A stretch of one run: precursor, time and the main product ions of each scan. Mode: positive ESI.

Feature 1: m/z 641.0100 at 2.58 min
641.0012  100, 622.0400  70, 602.0249  45, 564.7876  42, 562.0201  35, 536.9090  33, 518.0087  43, 513.8608  33, 489.8874  43, 481.5789  38, 480.8573  60, 475.0387  35, 471.0028  33, 469.9210  38, 452.1763  35, 439.3123  37, 403.0038  32, 399.9047  52, 372.8666  33, 371.0007  32, 364.3623  58, 357.3586  55, 348.8326  35, 335.9393  45, 314.8634  33, 269.0713  35, 262.9981  52, 183.1015  45

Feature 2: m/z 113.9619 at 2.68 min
113.9621  100, 100.9429  16, 90.9462  72, 74.9741  5

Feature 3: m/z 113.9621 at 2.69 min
113.9630  100, 108.9594  10, 100.9429  19, 98.9992  2, 90.9477  45, 81.0095  2

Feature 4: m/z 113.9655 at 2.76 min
113.9626  100, 108.9585  13, 100.9435  18, 90.9489  39

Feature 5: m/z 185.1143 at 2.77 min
185.1136  100, 173.0477  8, 171.0863  7, 167.1086  22, 164.1124  9, 163.1160  6, 160.9717  6, 159.9794  7, 157.9953  9, 157.9708  5, 155.0999  12, 150.9582  6, 145.0934  6, 142.9610  5, 141.9583  7, 140.1197  9, 132.9694  7, 128.9532  5, 127.9745  6, 125.0563  7, 123.9185  6, 116.9683  9, 114.9622  10, 113.9638  13, 112.9560  11, 111.1185  7, 111.0772  7, 96.9382  7

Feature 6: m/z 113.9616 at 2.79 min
113.9633  100, 108.9541  8, 101.9459  2, 100.9434  16, 90.9457  46, 79.0505  3, 76.9338  3

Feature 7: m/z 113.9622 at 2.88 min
113.9622  100, 108.9556  6, 100.9400  17, 95.0118  2, 90.9468  41

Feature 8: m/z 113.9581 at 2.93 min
108.9569  14, 100.9429  46, 97.9924  5, 90.9463  100

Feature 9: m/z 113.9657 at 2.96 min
113.9626  100, 108.9579  5, 100.9429  17, 90.9468  38

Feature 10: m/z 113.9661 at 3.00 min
113.9627  100, 108.9571  6, 100.9418  7, 91.9477  3, 90.9470  45, 87.0030  3

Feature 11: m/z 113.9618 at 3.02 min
113.9625  100, 108.9569  2, 104.0285  4, 100.9402  19, 90.9467  36, 74.9377  2

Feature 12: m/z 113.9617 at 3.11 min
113.9630  100, 108.9572  9, 100.9425  24, 90.9467  55

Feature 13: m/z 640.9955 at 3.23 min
637.9726  62, 635.9408  58, 622.0378  100, 614.2415  52, 574.9774  52, 552.4728  70, 544.0490  67, 541.7518  60, 520.4697  58, 484.9078  58, 480.3036  73, 476.5125  60, 460.8482  62, 459.8932  70, 458.9483  75, 439.6889  75, 433.0018  70, 400.8375  83, 393.9756  52, 360.8110  62, 339.8391  75, 292.9101  73, 286.9965  65, 261.9958  52, 201.0220  62, 198.9813  58, 189.0071  67, 169.0301  70

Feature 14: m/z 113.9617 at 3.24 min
113.9624  100, 108.9573  9, 100.9428  30, 92.9453  3, 90.9465  26, 87.0404  2

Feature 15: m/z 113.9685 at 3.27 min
108.9569  6, 100.9434  40, 90.9470  100

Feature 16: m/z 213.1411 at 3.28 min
213.1415  100, 195.1375  15, 195.0662  11, 191.1190  10, 191.0237  6, 178.9676  7, 174.9909  6, 170.9379  6, 151.0387  9, 149.9447  19, 145.0438  13, 143.9975  9, 129.9353  8, 129.0450  6, 126.0903  11, 125.9803  7, 115.0376  10, 112.9929  11, 111.0372  17, 84.9661  8, 81.0853  15

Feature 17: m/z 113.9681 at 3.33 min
108.9556  4, 100.9422  20, 90.9470  100

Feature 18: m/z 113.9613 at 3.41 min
113.9625  100, 108.9564  11, 104.0103  3, 100.9432  21, 90.9462  32

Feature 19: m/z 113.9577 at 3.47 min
108.9593  14, 108.9361  4, 105.9311  4, 100.9425  45, 91.9489  8, 90.9464  100, 89.9511  4, 85.0650  5, 74.9373  5

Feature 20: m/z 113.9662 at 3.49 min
108.9578  37, 100.9431  62, 92.9510  7, 90.9476  100

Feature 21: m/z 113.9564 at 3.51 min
100.9409  71, 98.0483  7, 90.9476  100

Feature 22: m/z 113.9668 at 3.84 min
113.9628  100, 108.9581  16, 100.9428  16, 97.0583  3, 91.9491  4, 90.9462  61

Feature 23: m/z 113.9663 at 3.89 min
113.9632  100, 108.9563  3, 103.9437  6, 102.9425  4, 100.9426  38, 100.0058  5, 99.9474  3, 90.9468  65, 88.9474  3

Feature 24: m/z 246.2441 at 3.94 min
246.2446  100, 233.9845  8, 228.2298  5, 227.2384  10, 214.9647  8, 211.0882  5, 209.1551  10, 199.0107  10, 195.0937  6, 191.1267  11, 191.0649  9, 173.0069  5, 160.9900  7, 158.0247  10, 154.9980  7, 148.9672  6, 145.1160  7, 125.0939  7, 112.9913  6, 109.0630  8, 88.0625  8, 81.9715  6

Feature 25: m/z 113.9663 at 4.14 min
113.9629  100, 103.9395  2, 100.9418  23, 90.9469  44

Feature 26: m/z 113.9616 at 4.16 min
113.9632  100, 100.9440  13, 91.0002  5, 90.9471  68, 78.0315  3

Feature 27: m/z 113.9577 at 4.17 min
100.9408  40, 90.9475  100

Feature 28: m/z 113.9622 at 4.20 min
113.9625  100, 108.9566  3, 101.9385  4, 100.9435  8, 99.9303  2, 90.9461  50, 89.9572  2, 74.9759  2

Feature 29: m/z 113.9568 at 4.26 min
100.9424  22, 90.9464  100

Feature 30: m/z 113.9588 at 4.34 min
108.9538  21, 100.9435  60, 90.9467  100, 74.9297  14

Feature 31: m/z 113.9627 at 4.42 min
113.9623  100, 108.9570  3, 101.9404  3, 100.9404  25, 99.0061  4, 90.9473  31

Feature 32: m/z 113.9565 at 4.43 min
108.9542  6, 100.9418  58, 90.9472  100

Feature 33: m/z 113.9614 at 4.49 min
113.9625  100, 108.9639  2, 106.9608  2, 101.9371  2, 100.9421  10, 90.9459  38, 89.9389  2

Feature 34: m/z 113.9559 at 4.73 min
100.9421  56, 91.9483  6, 90.9467  100

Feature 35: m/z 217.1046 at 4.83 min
217.1045  100, 201.1534  9, 198.1869  6, 193.9859  7, 192.9991  15, 189.1370  6, 188.9784  7, 174.9695  12, 165.9772  7, 154.9910  5, 151.9347  6, 146.9948  6, 118.9980  7, 114.1003  6, 77.0358  9

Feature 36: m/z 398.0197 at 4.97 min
396.0019  7, 395.7035  8, 394.9677  7, 393.9680  17, 378.0063  18, 377.0052  29, 367.9961  12, 367.0045  35, 365.9998  10, 360.8720  8, 356.9977  23, 346.9915  22, 338.9937  11, 333.9207  8, 332.9240  8, 308.9359  8, 277.0972  8, 274.9291  7, 252.9254  8, 247.9324  12, 246.9248  9, 151.9786  12, 148.0695  8, 146.9407  7, 136.9507  9, 133.9704  12, 117.9606  14, 115.9581  100

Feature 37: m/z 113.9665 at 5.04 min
113.9626  100, 110.9634  1, 108.9540  5, 108.9337  2, 100.9422  17, 90.9469  47

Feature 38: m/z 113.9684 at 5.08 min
108.9569  15, 104.0933  5, 100.9432  60, 90.9471  100, 74.9432  5

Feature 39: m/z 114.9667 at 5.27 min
101.9446  10, 100.9412  25, 95.9480  7, 91.9372  10, 90.9492  100

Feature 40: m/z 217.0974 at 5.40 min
188.9168  30, 182.9932  26, 182.9516  21, 181.1399  49, 177.9527  55, 174.9862  28, 174.9563  39, 164.9993  32, 151.9326  42, 143.1052  25, 133.9266  100, 133.9012  38, 130.9986  70, 130.9835  26, 128.9859  22, 110.9139  32

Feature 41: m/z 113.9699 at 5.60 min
108.9570  11, 100.9424  25, 99.0187  3, 98.9466  3, 91.9476  5, 90.9467  100, 89.9523  2

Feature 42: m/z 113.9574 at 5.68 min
109.9614  3, 108.9559  7, 101.9414  3, 100.9427  61, 91.9392  4, 90.9470  100, 88.9305  3

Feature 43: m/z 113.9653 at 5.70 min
113.9627  100, 108.9569  9, 100.9428  21, 99.0094  2, 90.9466  81

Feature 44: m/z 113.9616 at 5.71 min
113.9630  100, 108.9552  8, 101.9394  5, 100.9417  31, 91.9456  2, 90.9458  34

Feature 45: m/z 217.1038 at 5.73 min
217.1024  100, 193.9513  6, 177.9804  11, 176.9550  12, 174.9916  6, 174.9533  18, 173.0872  8, 152.0291  7, 151.9346  15, 133.9266  22, 128.9904  6, 112.9914  6

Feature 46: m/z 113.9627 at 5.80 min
113.9634  100, 110.0115  3, 108.9590  8, 100.9415  23, 90.9466  27

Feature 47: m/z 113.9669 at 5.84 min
113.9630  100, 109.9546  2, 108.9602  3, 106.0262  2, 100.9426  36, 95.0493  2, 90.9473  34, 87.0000  4

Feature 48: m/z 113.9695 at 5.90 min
108.9556  11, 105.9366  2, 100.9427  48, 99.0133  4, 96.0401  3, 95.0762  4, 90.9467  100

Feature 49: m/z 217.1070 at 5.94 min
217.1033  100, 193.0053  10, 189.0242  5, 183.1028  5, 182.9494  6, 175.9562  8, 174.9490  6, 170.1688  8, 165.0106  7, 160.0257  8, 153.9610  4, 151.9362  21, 151.9138  4, 137.8934  6, 133.9264  17, 101.9935  8

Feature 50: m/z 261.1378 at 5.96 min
243.0440  87, 237.0243  47, 235.0621  57, 232.8960  100, 230.0595  57, 222.9626  40, 197.0140  77, 186.9690  55, 183.1341  45, 166.9499  45, 158.9738  52, 153.9951  45, 139.0324  62, 123.0796  65, 119.9993  45, 115.9656  45, 113.0578  57, 101.0687  60, 85.1044  70

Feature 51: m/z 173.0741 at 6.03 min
173.0765  100, 167.9485  7, 165.0042  9, 155.9582  7, 154.9620  6, 153.0130  8, 150.9396  5, 149.9398  88, 142.0561  7, 140.0212  13, 133.9275  34, 132.0767  7, 131.9295  99, 130.9368  8, 130.8977  7, 116.9714  8, 108.9106  30, 100.0528  13, 95.0478  8, 92.8968  5, 90.9090  16, 84.9585  9

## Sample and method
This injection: blank or medium control
